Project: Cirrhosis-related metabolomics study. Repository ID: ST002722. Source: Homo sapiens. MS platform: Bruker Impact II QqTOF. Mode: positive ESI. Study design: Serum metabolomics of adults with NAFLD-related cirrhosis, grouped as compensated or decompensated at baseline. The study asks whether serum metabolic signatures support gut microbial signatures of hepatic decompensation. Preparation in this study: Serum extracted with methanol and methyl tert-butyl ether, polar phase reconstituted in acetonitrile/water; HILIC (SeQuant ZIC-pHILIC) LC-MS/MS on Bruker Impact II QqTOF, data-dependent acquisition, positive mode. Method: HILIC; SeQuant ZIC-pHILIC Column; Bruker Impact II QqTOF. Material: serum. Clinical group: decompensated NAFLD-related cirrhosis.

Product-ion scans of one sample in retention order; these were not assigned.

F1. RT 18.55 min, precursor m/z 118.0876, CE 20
above 10% of base peak | 118.087

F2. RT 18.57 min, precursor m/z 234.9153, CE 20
above 10% of base peak | 136.939

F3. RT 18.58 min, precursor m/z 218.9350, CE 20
above 10% of base peak | 98.975 120.967 136.940 138.938

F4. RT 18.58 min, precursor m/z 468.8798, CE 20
above 10% of base peak | 122.924 136.940

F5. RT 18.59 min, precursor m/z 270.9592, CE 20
above 10% of base peak | 104.992

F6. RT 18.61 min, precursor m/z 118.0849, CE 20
above 10% of base peak | 118.086

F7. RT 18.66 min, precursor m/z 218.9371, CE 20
above 10% of base peak | 98.976 136.940

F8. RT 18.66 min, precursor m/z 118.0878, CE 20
above 10% of base peak | 118.085

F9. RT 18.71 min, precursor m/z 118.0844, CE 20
above 10% of base peak | 118.087

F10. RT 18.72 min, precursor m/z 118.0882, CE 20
above 10% of base peak | 118.086

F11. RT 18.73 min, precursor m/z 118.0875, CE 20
above 10% of base peak | 118.086

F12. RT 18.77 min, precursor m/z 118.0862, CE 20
above 10% of base peak | 118.086

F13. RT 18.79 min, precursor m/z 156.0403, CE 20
above 10% of base peak | 98.975 156.041

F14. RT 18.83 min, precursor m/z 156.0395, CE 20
above 10% of base peak | 98.975

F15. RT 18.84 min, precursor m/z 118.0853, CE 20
above 10% of base peak | 118.085

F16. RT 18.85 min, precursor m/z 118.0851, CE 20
above 10% of base peak | 118.086

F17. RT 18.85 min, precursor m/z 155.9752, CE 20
above 10% of base peak | 98.975

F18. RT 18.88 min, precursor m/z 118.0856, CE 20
above 10% of base peak | 118.086

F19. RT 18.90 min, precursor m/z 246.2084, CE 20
above 10% of base peak | 246.204

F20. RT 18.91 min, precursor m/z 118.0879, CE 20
above 10% of base peak | 118.085

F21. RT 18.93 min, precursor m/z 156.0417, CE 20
above 10% of base peak | 98.975

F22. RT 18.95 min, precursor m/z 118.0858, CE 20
above 10% of base peak | 118.087

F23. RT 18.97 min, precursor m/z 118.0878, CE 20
above 10% of base peak | 118.086

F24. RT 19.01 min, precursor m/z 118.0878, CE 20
above 10% of base peak | 118.086

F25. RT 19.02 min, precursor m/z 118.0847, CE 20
above 10% of base peak | 118.086

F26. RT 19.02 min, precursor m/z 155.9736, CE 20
above 10% of base peak | 98.975

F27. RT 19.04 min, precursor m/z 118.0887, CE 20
above 10% of base peak | 118.087

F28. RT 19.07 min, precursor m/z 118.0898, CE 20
above 10% of base peak | 118.086

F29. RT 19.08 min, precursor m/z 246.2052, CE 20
above 10% of base peak | 246.205

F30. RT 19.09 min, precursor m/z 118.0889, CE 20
above 10% of base peak | 118.087

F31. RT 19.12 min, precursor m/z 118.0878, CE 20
above 10% of base peak | 118.086

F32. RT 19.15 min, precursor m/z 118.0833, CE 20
above 10% of base peak | 118.087

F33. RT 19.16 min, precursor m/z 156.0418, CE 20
above 10% of base peak | 98.976

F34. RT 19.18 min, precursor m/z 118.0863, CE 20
above 10% of base peak | 118.086

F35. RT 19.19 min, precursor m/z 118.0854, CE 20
above 10% of base peak | 118.086

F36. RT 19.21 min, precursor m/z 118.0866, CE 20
above 10% of base peak | 118.086

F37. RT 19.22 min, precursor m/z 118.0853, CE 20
above 10% of base peak | 118.086

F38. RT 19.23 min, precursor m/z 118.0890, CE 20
above 10% of base peak | 118.085

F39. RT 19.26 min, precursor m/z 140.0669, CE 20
above 10% of base peak | 83.022

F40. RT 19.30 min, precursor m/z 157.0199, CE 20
above 10% of base peak | 98.975

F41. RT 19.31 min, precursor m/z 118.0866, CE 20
above 10% of base peak | 118.086

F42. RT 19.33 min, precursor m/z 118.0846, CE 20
above 10% of base peak | 118.086

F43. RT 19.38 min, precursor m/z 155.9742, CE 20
above 10% of base peak | 98.975

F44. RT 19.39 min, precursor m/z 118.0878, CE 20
above 10% of base peak | 72.081 118.087

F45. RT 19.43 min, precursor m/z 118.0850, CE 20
above 10% of base peak | 118.086

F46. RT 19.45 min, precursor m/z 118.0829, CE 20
above 10% of base peak | 118.087

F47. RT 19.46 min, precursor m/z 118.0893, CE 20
above 10% of base peak | 118.086

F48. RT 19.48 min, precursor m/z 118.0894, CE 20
above 10% of base peak | 118.086

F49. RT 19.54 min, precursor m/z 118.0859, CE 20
above 10% of base peak | 118.086

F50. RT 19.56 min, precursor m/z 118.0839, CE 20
above 10% of base peak | 72.080 118.086

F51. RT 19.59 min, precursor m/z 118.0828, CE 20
above 10% of base peak | 118.086
